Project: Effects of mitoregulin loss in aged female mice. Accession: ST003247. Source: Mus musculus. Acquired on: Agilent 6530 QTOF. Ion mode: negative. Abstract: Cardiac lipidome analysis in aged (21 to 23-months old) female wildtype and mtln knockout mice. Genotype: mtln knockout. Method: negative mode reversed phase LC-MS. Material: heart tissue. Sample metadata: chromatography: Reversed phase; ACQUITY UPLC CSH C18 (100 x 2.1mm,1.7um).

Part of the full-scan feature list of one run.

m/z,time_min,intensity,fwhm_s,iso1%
829.6,8.69,1.4e4,8,48
788.6,8.70,5.7e3,7,48
1005.6,8.70,8.9e2,6,67
794.6,8.73,6.9e3,7,46
818.6,8.74,4.2e3,6,51
858.6,8.79,7.3e3,9,47
1185.7,8.79,9.1e2,7,64
729.6,8.80,5.5e2,15,-
691.6,8.81,5.6e2,5,-
718.5,8.82,3.2e3,6,-
602.5,8.82,8.0e2,6,-
610.5,8.83,2.2e4,6,36
692.4,8.83,9.4e3,7,35
627.5,8.83,2.0e3,7,45
600.5,8.83,1.8e3,7,42
678.5,8.83,6.8e2,6,45
752.6,8.89,1.2e3,9,-
800.6,8.89,9.2e2,6,47
744.6,8.90,2.1e4,6,37
764.5,8.95,1.1e3,7,44
443.2,8.95,7.6e2,42,46
718.5,8.96,8.0e3,6,42
653.5,8.96,1.7e3,7,52
636.6,8.97,1.1e4,6,41
794.6,8.97,1.3e3,7,-
875.7,8.99,1.4e3,7,52
817.6,9.00,2.3e4,6,46
770.6,9.00,1.5e3,11,48
825.6,9.02,6.6e2,6,-
846.6,9.07,2.0e3,9,52
688.6,9.09,7.1e2,10,49
828.6,9.12,2.8e3,8,50
802.6,9.13,7.0e4,6,44
870.6,9.13,7.4e2,8,58
609.6,9.14,3.9e5,6,37
691.5,9.14,6.9e4,8,32
626.5,9.14,8.6e3,8,39
843.7,9.14,5.1e3,9,49
778.6,9.14,5.1e3,7,47
126.9,9.14,2.9e3,13,-
